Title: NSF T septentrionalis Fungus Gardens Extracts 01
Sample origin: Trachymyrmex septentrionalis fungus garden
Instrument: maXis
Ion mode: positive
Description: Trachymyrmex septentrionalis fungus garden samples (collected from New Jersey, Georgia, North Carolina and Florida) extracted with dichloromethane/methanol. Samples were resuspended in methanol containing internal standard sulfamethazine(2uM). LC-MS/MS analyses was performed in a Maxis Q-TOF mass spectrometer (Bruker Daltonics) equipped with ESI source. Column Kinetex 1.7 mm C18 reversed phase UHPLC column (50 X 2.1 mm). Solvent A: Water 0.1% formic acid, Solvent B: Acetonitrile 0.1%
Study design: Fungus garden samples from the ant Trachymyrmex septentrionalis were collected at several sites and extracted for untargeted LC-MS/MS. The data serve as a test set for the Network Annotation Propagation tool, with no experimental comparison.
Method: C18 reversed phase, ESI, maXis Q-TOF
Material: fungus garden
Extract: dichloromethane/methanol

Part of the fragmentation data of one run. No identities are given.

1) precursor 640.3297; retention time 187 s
++++, 60-100%: 284.1223 / 415.2206
+++, 25-60%: 198.1235
++, 5-25%: 187.0658 / 197.1218 / 213.0873 / 226.1226 / 243.1336 / 256.1308 / 285.1276 / 286.1313 / 296.1161 / 302.1355 / 318.1630 / 336.1799 / 381.6673 / 383.1676 / 397.2077 / 415.3482 / 474.3434 / 556.2106 / 562.1913

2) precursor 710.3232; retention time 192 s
++++, 60-100%: 613.3394
+++, 25-60%: 614.3418
++, 5-25%: 243.0271 / 284.9678 / 342.2094 / 370.1449 / 398.2557 / 427.1180 / 428.8962 / 429.9253 / 437.1825 / 442.1482 / 442.2917 / 453.1723 / 482.1084 / 494.1248 / 531.2923 / 550.1301 / 572.3839 / 585.1783 / 610.1804 / 680.3820

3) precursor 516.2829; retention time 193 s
++++, 60-100%: 516.2764
+++, 25-60%: 228.0314 / 235.1203 / 236.1232
++, 5-25%: 181.0963 / 199.0912 / 229.1255 / 246.1450 / 267.1196 / 272.1747 / 280.7993 / 280.9763 / 292.1466 / 332.9588 / 366.0948 / 373.1927 / 410.1168 / 420.4583 / 462.1779 / 476.1582 / 486.2090 / 499.1806

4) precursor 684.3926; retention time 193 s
++++, 60-100%: 230.1147 / 243.1340
+++, 25-60%: 215.1386 / 328.2319
++, 5-25%: 213.0912 / 254.1456 / 269.1787 / 325.1503 / 356.2136 / 356.2498 / 384.1485 / 395.0839 / 426.0857 / 427.2872 / 440.1862 / 441.2945 / 442.0782 / 461.1313 / 461.2386 / 541.1898 / 557.6113 / 669.3259

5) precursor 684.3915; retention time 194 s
++++, 60-100%: 230.1145 / 243.1353
+++, 25-60%: 244.1420 / 356.2160
++, 5-25%: 198.1227 / 231.1100 / 231.1676 / 236.1404 / 243.1827 / 293.1720 / 310.9105 / 319.9998 / 335.0908 / 367.2000 / 371.1794 / 375.3630 / 422.0255 / 494.0033 / 500.9567 / 540.8531 / 620.3428 / 664.9269

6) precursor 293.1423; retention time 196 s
++++, 60-100%: 271.1300 / 293.1420
+++, 25-60%: 202.1055 / 259.0852 / 277.0908
++, 5-25%: 189.0452 / 196.0906 / 205.0284 / 205.0949 / 211.9223 / 216.1165 / 228.1322 / 233.0690 / 235.0958 / 263.1321 / 280.1096

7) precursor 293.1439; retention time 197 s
++++, 60-100%: 293.1441
+++, 25-60%: 271.1265
++, 5-25%: 185.0357 / 190.0432 / 193.1290 / 207.0547 / 212.1403 / 215.0557 / 216.1277 / 217.0952 / 233.0706 / 241.1085 / 249.1119 / 250.1182 / 251.0789 / 259.0789 / 272.1263 / 277.0982 / 286.1263 / 287.1448
+, 0-5%: 202.9969 / 291.2780

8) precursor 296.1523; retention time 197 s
++++, 60-100%: 186.0073 / 202.1093 / 203.1822 / 238.0147 / 252.2120 / 259.1273 / 268.1106 / 272.1348 / 279.1021
+++, 25-60%: 209.0494 / 213.0174 / 222.9468 / 233.0745 / 259.0831 / 263.0956 / 277.2087 / 296.1560
++, 5-25%: 234.1227

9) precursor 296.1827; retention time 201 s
++++, 60-100%: 259.0869 / 277.0967
++, 5-25%: 199.1157 / 216.0759 / 229.0762 / 231.0905 / 235.1535 / 235.2123 / 260.0908 / 263.1442 / 278.1008
+, 0-5%: 177.1262 / 184.1674 / 200.9623 / 201.0023 / 230.0799 / 232.0805 / 234.8853 / 235.0119 / 235.1333

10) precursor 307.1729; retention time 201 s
++++, 60-100%: 195.0434 / 225.0672 / 235.1393 / 239.0062 / 260.1073 / 269.2225 / 272.2233 / 305.2906
+++, 25-60%: 228.1238 / 237.1104 / 238.0796 / 290.1730 / 291.0772 / 292.1534

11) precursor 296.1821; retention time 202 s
++++, 60-100%: 259.0873 / 277.0969
++, 5-25%: 170.0773 / 202.1151 / 217.0740 / 260.0948 / 278.1014
+, 0-5%: 174.0478 / 179.0722 / 181.0916 / 216.1202 / 220.0970 / 223.1533 / 230.0817 / 235.0358 / 235.1303 / 247.2374 / 256.2647 / 263.0831 / 271.1664 / 274.9982 / 280.1420

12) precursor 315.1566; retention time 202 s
++++, 60-100%: 315.1551
++, 5-25%: 207.0524 / 233.0714 / 251.0806 / 271.1284 / 277.0978 / 293.1394 / 295.0303 / 299.0968 / 303.1234
+, 0-5%: 189.0810 / 196.0846 / 218.1018 / 240.1147 / 249.1195 / 254.0063 / 257.2679 / 262.1133 / 263.1092 / 287.1085 / 296.9611 / 304.1437

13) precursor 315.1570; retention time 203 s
++++, 60-100%: 315.1575
+++, 25-60%: 293.1452
++, 5-25%: 184.0650 / 184.0938 / 190.0866 / 196.0860 / 197.0919 / 198.0867 / 207.0537 / 214.9938 / 218.0988 / 234.0772 / 240.1134 / 248.1014 / 251.0824 / 252.9844 / 259.0959 / 264.9862 / 270.0767 / 271.1348 / 277.0978 / 303.1350

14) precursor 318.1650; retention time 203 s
++++, 60-100%: 294.1485 / 315.1531 / 316.1549
+++, 25-60%: 190.0404 / 234.0313 / 234.9989 / 251.0771 / 253.0839 / 257.2762 / 271.1469 / 277.1132 / 279.1028 / 287.1400 / 293.1427 / 299.1030
++, 5-25%: 180.0294 / 229.0835 / 241.0723 / 251.0458 / 271.0068 / 286.1287 / 299.1442

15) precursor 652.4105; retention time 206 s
++++, 60-100%: 178.1134 / 221.1383 / 239.1480 / 241.0836 / 312.9942 / 315.1780 / 320.0873 / 330.2046 / 353.0620 / 372.9419 / 430.1419 / 435.1268 / 438.0032 / 441.1667 / 469.1128 / 506.6929 / 508.1692 / 520.2487 / 530.2125 / 557.8612 / 622.2602 / 635.3759

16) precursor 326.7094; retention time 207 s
++++, 60-100%: 242.1857 / 278.1158 / 287.1273 / 295.0186
+++, 25-60%: 168.0687 / 182.0585 / 192.0268 / 199.1121 / 201.1042 / 231.0456 / 233.1893 / 244.9388 / 250.0498 / 273.0602 / 278.0449 / 286.1542 / 302.9501 / 306.1171 / 325.1670
++, 5-25%: 278.1927

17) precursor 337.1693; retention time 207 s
++++, 60-100%: 337.1711
+++, 25-60%: 315.1559
++, 5-25%: 174.0740 / 177.1325 / 179.0895 / 183.0796 / 201.1276 / 207.0546 / 230.0836 / 240.0058 / 240.1130 / 254.1146 / 260.0896 / 262.1256 / 274.9662 / 277.0951 / 278.1019 / 284.1357 / 294.1528 / 303.1421 / 315.6657 / 328.1739

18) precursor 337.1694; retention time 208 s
++++, 60-100%: 337.1736
+++, 25-60%: 315.1532
++, 5-25%: 211.0548 / 218.0973 / 221.1445 / 233.0700 / 234.0850 / 240.1128 / 242.9955 / 250.9508 / 256.2589 / 261.1210 / 277.0987 / 277.2318 / 285.1092 / 293.1066 / 293.1332 / 302.1526 / 315.6584 / 317.6561 / 320.1957 / 321.1150

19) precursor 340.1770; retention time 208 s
++++, 60-100%: 192.0970 / 206.1049 / 212.9425 / 217.9638 / 256.1377 / 259.0961 / 277.0981 / 278.1075 / 321.1107 / 338.1766
+++, 25-60%: 172.0944 / 197.0566 / 215.1171 / 229.0802 / 233.0647 / 233.1222 / 240.1200 / 251.0859 / 257.9695 / 260.0784 / 283.1557 / 337.6657

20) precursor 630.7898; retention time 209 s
++++, 60-100%: 212.1024 / 327.1649
+++, 25-60%: 516.2103
++, 5-25%: 184.1204 / 195.0780 / 213.0865 / 217.0854 / 261.1703 / 264.1276 / 270.1058 / 353.1464 / 385.1880 / 402.1767 / 416.9679 / 482.1819 / 504.2190 / 534.2279 / 535.2225 / 587.2774 / 605.2570 / 619.2785 / 619.3110

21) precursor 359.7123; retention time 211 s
++++, 60-100%: 216.1266 / 337.1701
+++, 25-60%: 202.1040 / 223.1573 / 240.1119 / 262.1207 / 277.1093 / 337.6758 / 338.1757
++, 5-25%: 174.0737 / 205.1223 / 217.1321 / 241.1667 / 252.9441 / 264.0452 / 271.1239 / 271.1632 / 287.1183 / 303.1166 / 321.1155 / 323.0973 / 341.1813

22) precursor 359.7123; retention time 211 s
++++, 60-100%: 216.1225 / 277.1012 / 337.1707
+++, 25-60%: 202.1050 / 240.1148 / 251.0810
++, 5-25%: 174.0758 / 186.0975 / 221.1329 / 227.0995 / 233.0701 / 237.0867 / 241.0349 / 252.0813 / 262.1328 / 263.1392 / 270.0813 / 306.1556 / 316.1655 / 321.1216 / 337.6693 / 338.1709

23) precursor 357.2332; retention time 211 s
++++, 60-100%: 216.1247
+++, 25-60%: 196.0886 / 202.1073 / 324.2186 / 337.1702
++, 5-25%: 178.0794 / 189.0454 / 218.0938 / 233.0712 / 240.1138 / 242.1388 / 245.1549 / 250.1580 / 251.0773 / 275.0562 / 277.0925 / 284.1321 / 296.1910 / 317.9595 / 325.2104 / 327.2232 / 338.1692

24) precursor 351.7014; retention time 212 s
++++, 60-100%: 193.0333 / 197.1268 / 237.0902 / 274.0110 / 295.1439 / 296.2024 / 305.1801 / 310.0471 / 318.0842 / 321.6831
+++, 25-60%: 241.1270 / 309.9834 / 335.1783 / 336.1118 / 349.2047

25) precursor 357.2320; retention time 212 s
++++, 60-100%: 202.1089 / 216.1228
+++, 25-60%: 262.1252 / 337.1771
++, 5-25%: 183.0798 / 203.1117 / 205.0852 / 217.0457 / 217.1288 / 218.0971 / 221.1358 / 225.9818 / 227.1413 / 240.1135 / 250.1605 / 253.1318 / 277.0982 / 321.1187 / 324.2203 / 337.6717 / 341.2467 / 355.2141

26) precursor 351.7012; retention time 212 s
++++, 60-100%: 173.0818 / 179.9999 / 229.1889 / 244.9965 / 245.1360 / 252.0475 / 254.1131 / 331.1988 / 349.1593
+++, 25-60%: 201.0940 / 215.1318 / 220.0990 / 282.7733 / 310.9895
++, 5-25%: 220.1862

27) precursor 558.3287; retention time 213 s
++++, 60-100%: 263.1395 / 360.1936
+++, 25-60%: 264.1396
++, 5-25%: 199.1407 / 202.1463 / 210.0566 / 213.1200 / 226.1083 / 226.1557 / 284.0992 / 285.1836 / 294.1862 / 315.1905 / 347.0319 / 351.2152 / 361.1876 / 389.9824 / 401.1171 / 442.2758 / 443.4049 / 480.9711 / 521.1888

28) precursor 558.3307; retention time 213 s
++++, 60-100%: 263.1391
+++, 25-60%: 360.1941
++, 5-25%: 195.1101 / 197.0916 / 198.1317 / 217.1157 / 264.1360 / 306.1692 / 360.2444 / 361.1940 / 459.1200 / 459.2885 / 476.6926
+, 0-5%: 196.1183 / 258.0441 / 314.1799 / 320.7548 / 343.1802 / 396.2192 / 401.9322 / 457.2481 / 516.1999

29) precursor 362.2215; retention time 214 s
++++, 60-100%: 180.9907 / 195.0963 / 202.9723 / 222.0954 / 225.9955 / 230.9621 / 249.1136 / 251.0865 / 261.9655 / 262.2309 / 299.1363 / 337.2152 / 355.2161
+++, 25-60%: 180.1071 / 255.0104 / 267.0875 / 282.1200 / 283.0679 / 293.1658 / 303.1899 / 345.0724 / 352.8429

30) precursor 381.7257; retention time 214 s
++++, 60-100%: 359.1825
+++, 25-60%: 196.0871 / 224.0563 / 226.1425 / 233.0678 / 244.1279 / 271.1269 / 277.0924 / 284.1378 / 305.1266 / 335.2389 / 365.1635
++, 5-25%: 213.0620 / 217.1091 / 240.1069 / 280.9706 / 321.1153 / 322.9070 / 359.6828

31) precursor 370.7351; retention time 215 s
++++, 60-100%: 177.1113 / 221.1319 / 295.0406
+++, 25-60%: 189.0740 / 194.9699 / 221.1820 / 234.0580 / 251.0949 / 271.0961 / 290.2543 / 293.0792 / 307.1812 / 308.0886 / 312.2332 / 326.1017 / 337.1627

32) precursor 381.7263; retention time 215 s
++++, 60-100%: 359.1802
+++, 25-60%: 196.0831 / 262.1236 / 277.0926 / 359.6836
++, 5-25%: 171.0861 / 174.0731 / 205.0909 / 227.1028 / 233.0803 / 240.1124 / 243.1154 / 251.0777 / 259.0881 / 274.9985 / 279.1052 / 284.1477 / 303.1093 / 303.1403 / 321.1162 / 362.6924 / 365.1400

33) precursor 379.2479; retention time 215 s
++++, 60-100%: 240.1122 / 359.1812
+++, 25-60%: 262.1205 / 277.0980 / 337.1702 / 365.1559
++, 5-25%: 183.0768 / 188.0697 / 196.0874 / 205.0889 / 206.0958 / 233.0736 / 265.1638 / 268.0479 / 306.1596 / 315.1516 / 332.2095 / 337.6665 / 346.6838 / 350.1846 / 359.6742 / 360.1932

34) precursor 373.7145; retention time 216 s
++++, 60-100%: 165.0715 / 202.0840 / 211.1433 / 239.0396 / 264.1252 / 305.1590
+++, 25-60%: 194.8584 / 220.1972 / 222.9849 / 274.1254 / 309.1161 / 317.1386 / 326.0217 / 328.2132 / 329.0722 / 334.2186 / 335.1632 / 336.0340 / 345.1185 / 372.0834

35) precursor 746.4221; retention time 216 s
++++, 60-100%: 746.4225
+, 0-5%: 214.0977 / 239.0847 / 242.0670 / 338.2157 / 341.1497 / 348.9892 / 353.8604 / 431.1663 / 455.9466 / 508.9651 / 523.7278 / 541.0010 / 544.0065 / 548.7930 / 574.9224 / 585.2582 / 585.2941 / 596.2898 / 607.8193 / 628.9083 / 658.2726

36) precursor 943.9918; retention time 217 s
++++, 60-100%: 943.9865
++, 5-25%: 304.1485 / 415.2144 / 462.7575 / 487.0132 / 526.9115 / 538.9229 / 560.3099 / 569.5624 / 619.9192 / 624.2316 / 632.9340 / 644.9548 / 669.2158 / 671.1562 / 674.8450 / 703.9185 / 714.2859 / 718.2428 / 754.0778 / 814.2745 / 858.3902

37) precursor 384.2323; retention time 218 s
++++, 60-100%: 205.1308
+++, 25-60%: 183.1532 / 184.1512
++, 5-25%: 178.1169 / 200.0244 / 201.1092 / 218.0977 / 247.1403 / 260.0098 / 280.9973 / 281.0896 / 282.1717 / 284.1788 / 294.1433 / 311.0282 / 328.0059 / 337.1581 / 368.6700 / 381.1906 / 381.6978 / 382.2034 / 382.7040

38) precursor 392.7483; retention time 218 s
++++, 60-100%: 177.1177 / 205.1294 / 207.0938 / 217.0983 / 235.0728 / 250.0478 / 251.0396 / 278.2278 / 279.1570 / 305.1064 / 307.1521 / 338.1259 / 345.2062 / 375.2127 / 391.2059
+++, 25-60%: 239.0567 / 263.1395 / 264.1787 / 265.1633 / 276.1381 / 331.1268 / 331.1843

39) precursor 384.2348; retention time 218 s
++++, 60-100%: 183.1487 / 205.1310
++, 5-25%: 184.1511 / 200.1222 / 202.1387 / 209.1268 / 215.0521 / 226.1181 / 247.0831 / 253.0227 / 255.1693 / 268.0671 / 276.0767 / 319.0999 / 333.7070 / 351.1875 / 367.2191
+, 0-5%: 178.1157 / 230.1268 / 295.1647 / 366.3182 / 367.1732

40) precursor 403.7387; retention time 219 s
++++, 60-100%: 381.1992
+++, 25-60%: 174.0714 / 240.1141 / 321.1208
++, 5-25%: 177.1067 / 218.0962 / 222.1448 / 241.1158 / 243.1240 / 263.1278 / 271.1336 / 271.1465 / 284.1352 / 293.1458 / 306.1539 / 329.0889 / 347.1385 / 359.1848 / 366.1463 / 373.1968 / 381.6939 / 391.1927

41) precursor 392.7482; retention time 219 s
++++, 60-100%: 221.1376 / 264.0997 / 302.9955 / 319.1718
+++, 25-60%: 168.1061 / 177.1087 / 179.1109 / 210.1189 / 220.0628 / 250.9349 / 253.0136 / 256.1241 / 292.9846 / 293.1154 / 312.1511 / 312.9759 / 324.2110 / 332.1404 / 337.0715 / 338.1187 / 339.2259 / 375.1911

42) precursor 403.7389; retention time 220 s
++++, 60-100%: 381.1910 / 381.6993 / 391.1952
+++, 25-60%: 170.1334 / 189.0398 / 207.0596 / 218.0958 / 240.1082 / 253.0391 / 259.1168 / 262.1198 / 262.9770 / 277.0959 / 310.1798 / 310.9964 / 321.1329 / 331.1706 / 337.2028 / 342.1336 / 359.1845 / 393.2092

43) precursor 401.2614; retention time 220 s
++++, 60-100%: 381.1955
+++, 25-60%: 177.1085 / 189.0519 / 208.1200 / 241.0764 / 277.0911 / 278.0931 / 284.0673 / 303.1315 / 306.1546 / 321.1237 / 350.1553 / 353.0104 / 383.0968 / 391.1576
++, 5-25%: 205.9427 / 240.1261 / 270.8976 / 287.1381 / 351.2402 / 356.2092 / 365.1949

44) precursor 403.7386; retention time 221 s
++++, 60-100%: 233.0712 / 293.1444 / 331.1751
+++, 25-60%: 174.0703 / 201.9576 / 223.0660 / 240.1097 / 258.9647 / 263.0450 / 276.1454 / 280.1250 / 288.1093 / 291.1967 / 300.1248 / 306.1504 / 307.1066 / 314.0971 / 321.1180 / 322.1255 / 381.1873 / 381.7036 / 391.1970

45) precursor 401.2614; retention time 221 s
++++, 60-100%: 262.1334 / 277.0614 / 306.1531 / 381.1999
+++, 25-60%: 173.0812 / 187.0838 / 207.0603 / 217.1025 / 240.1195 / 246.9947 / 248.1147 / 267.1841 / 284.1367 / 289.0991 / 305.1697 / 311.1717 / 331.1622 / 331.2101 / 346.6581 / 381.6968 / 391.1945 / 399.2293

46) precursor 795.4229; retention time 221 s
++++, 60-100%: 230.1148 / 439.2536 / 467.2509
+++, 25-60%: 354.1669 / 440.2566
++, 5-25%: 213.0926 / 227.1367 / 308.2095 / 324.1884 / 329.1830 / 330.2043 / 355.1692 / 369.1360 / 390.1720 / 404.9623 / 427.7259 / 439.1343 / 468.2497 / 548.5451 / 556.9124 / 559.4921 / 652.2466

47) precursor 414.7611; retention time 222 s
++++, 60-100%: 233.0763 / 372.6740
+++, 25-60%: 166.0815 / 176.0829 / 177.0099 / 195.1247 / 197.1450 / 215.1384 / 221.1415 / 252.9781 / 265.0779 / 266.1696 / 290.0600 / 295.2201 / 320.9608 / 334.1688 / 342.1489 / 366.2108 / 373.1978 / 383.1948 / 386.6841 / 395.1269

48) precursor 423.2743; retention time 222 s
++++, 60-100%: 403.2094
+++, 25-60%: 196.0831 / 221.1456 / 233.0749 / 240.1103 / 277.0923 / 284.1408 / 365.1441
++, 5-25%: 179.0883 / 184.0288 / 217.1018 / 251.8327 / 265.1661 / 318.9747 / 325.0373 / 327.1933 / 337.1768 / 369.6867 / 372.9610 / 374.1692 / 403.7007 / 403.7864

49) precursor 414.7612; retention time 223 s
++++, 60-100%: 177.1090 / 233.0807 / 372.6807
+++, 25-60%: 179.1345 / 221.1385 / 232.1249 / 234.0827 / 333.0278 / 338.1535 / 369.2638 / 371.2542 / 373.1820 / 374.9956 / 375.1934 / 391.1851 / 408.6865 / 413.2088
++, 5-25%: 178.1128 / 230.1120 / 283.1703 / 310.2242 / 331.2130

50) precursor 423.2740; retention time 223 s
++++, 60-100%: 403.2087
+++, 25-60%: 177.1127 / 321.1216 / 331.1801 / 375.2023 / 404.2077
++, 5-25%: 178.1221 / 188.0987 / 201.1138 / 232.1619 / 259.0865 / 262.1165 / 271.1191 / 277.0941 / 279.1128 / 291.2012 / 303.1071 / 304.0019 / 345.9755 / 365.1494 / 375.1801 / 390.0960

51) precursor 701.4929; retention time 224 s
++++, 60-100%: 701.4908
+, 0-5%: 211.0821 / 281.1656 / 285.0103 / 290.8965 / 339.1388 / 351.2091 / 383.1512 / 399.1678 / 399.2257 / 408.9850 / 414.9973 / 426.2075 / 480.9950 / 483.5870 / 485.0089 / 530.6459 / 539.2125 / 574.2609 / 600.9431 / 609.9266 / 615.1736

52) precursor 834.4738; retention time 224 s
++++, 60-100%: 834.4763
++, 5-25%: 294.7916 / 467.5492 / 470.9778 / 761.9318 / 808.0038
+, 0-5%: 217.1160 / 267.1125 / 429.1809 / 499.0797 / 513.1801 / 528.3076 / 557.6476 / 566.7582 / 566.8204 / 578.9471 / 579.8121 / 607.2328 / 651.7687 / 714.8196 / 723.0903 / 790.6507

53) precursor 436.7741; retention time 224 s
++++, 60-100%: 177.1069 / 195.1303 / 197.1236 / 198.9563 / 223.1096 / 249.1146 / 250.8094 / 253.0919 / 279.0710 / 293.0901 / 304.1446 / 338.1404 / 351.0846 / 373.1328 / 377.1853 / 385.1464 / 393.1856 / 403.7207 / 412.2998 / 420.2857 / 421.1228 / 430.1375

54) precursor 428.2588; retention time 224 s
++++, 60-100%: 425.7237
+++, 25-60%: 202.1182 / 213.1601 / 425.2217 / 426.2401 / 426.7294
++, 5-25%: 177.1185 / 196.0863 / 224.1729 / 234.0675 / 246.1288 / 250.0984 / 262.1179 / 286.9747 / 336.0087 / 337.1752 / 348.1777 / 371.6597 / 375.1891 / 391.1971 / 392.1857 / 416.9554

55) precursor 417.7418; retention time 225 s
++++, 60-100%: 172.0404 / 216.0256 / 233.1018 / 233.2031 / 252.1124 / 275.1120 / 310.1708 / 332.1726 / 346.1194 / 359.1180 / 364.1394 / 373.1866 / 375.2017
+++, 25-60%: 255.1386 / 261.1228 / 262.9602 / 279.1385 / 296.1795 / 319.1216 / 321.9264 / 347.1689 / 372.6910

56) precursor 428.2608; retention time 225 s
++++, 60-100%: 221.1360 / 226.9965 / 284.1398 / 315.0920 / 337.9955 / 367.2568 / 381.0065
+++, 25-60%: 213.1242 / 240.0885 / 245.1257 / 275.1582 / 284.1845 / 294.9293 / 295.0139 / 297.0650 / 303.1510 / 307.1652 / 366.1342 / 370.2142 / 371.2037 / 396.1937 / 426.0979

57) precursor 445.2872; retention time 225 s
++++, 60-100%: 218.0967 / 303.1067 / 328.1653 / 331.1722 / 425.2175 / 435.2212
+++, 25-60%: 177.1129 / 195.1156 / 199.0935 / 221.1360 / 227.0974 / 240.0657 / 262.1280 / 277.1045 / 303.1413 / 339.1880 / 353.1501 / 375.1994 / 409.1790 / 420.2224 / 425.7362 / 426.2363

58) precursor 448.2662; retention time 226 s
++++, 60-100%: 262.1295 / 305.1579 / 425.2216 / 426.2272
+++, 25-60%: 198.1266 / 221.1383 / 227.1470 / 235.1288 / 240.1110 / 261.1328 / 275.9975 / 303.1106 / 331.1701 / 403.2006 / 404.7080
++, 5-25%: 338.2263 / 437.2684

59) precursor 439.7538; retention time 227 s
++++, 60-100%: 215.0923 / 221.1367 / 229.1570 / 245.1381 / 264.9557 / 327.2110 / 334.7325 / 339.2162 / 419.2310
+++, 25-60%: 213.1004 / 251.1360 / 286.9378 / 287.1411 / 304.1468 / 313.9482 / 314.9800 / 325.9338 / 339.0964 / 375.2053 / 402.0255 / 406.2887 / 425.1790

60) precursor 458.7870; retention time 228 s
++++, 60-100%: 221.1384 / 328.1686 / 419.2126 / 424.2674 / 435.2097
+++, 25-60%: 188.0954 / 217.1044 / 223.2214 / 226.1147 / 238.1600 / 283.9045 / 291.0695 / 298.0573 / 321.2270 / 331.1629 / 348.1756 / 354.0244 / 375.1948 / 379.0790 / 382.1777 / 411.9654 / 436.7244

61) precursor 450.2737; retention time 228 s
++++, 60-100%: 447.7376
+++, 25-60%: 221.9883 / 277.1545 / 283.0775 / 284.1380 / 295.1205 / 311.1945 / 322.1326 / 338.2113 / 339.2118 / 343.0086 / 355.0161 / 371.1795 / 407.0623 / 448.1779
++, 5-25%: 236.0755 / 253.9815 / 289.1519 / 306.1556 / 392.9900 / 402.1335 / 445.9908

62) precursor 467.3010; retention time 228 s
++++, 60-100%: 447.2321
+++, 25-60%: 177.1165 / 195.1202 / 200.0614 / 227.1013 / 240.1133 / 262.1271 / 375.1937 / 447.7403
++, 5-25%: 233.0667 / 276.1075 / 277.0991 / 278.0940 / 287.1442 / 321.1252 / 362.0209 / 391.2008 / 403.2025 / 419.2383

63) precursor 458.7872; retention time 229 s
++++, 60-100%: 177.1125 / 221.1391
+++, 25-60%: 167.0695 / 175.1066 / 182.9780 / 188.0711 / 195.1221 / 199.0905 / 219.1227 / 228.0698 / 236.9629 / 241.1390 / 253.1371 / 304.1295 / 305.1541 / 311.1596 / 347.1697 / 380.2426 / 429.2734 / 435.2229 / 437.2402 / 442.1703
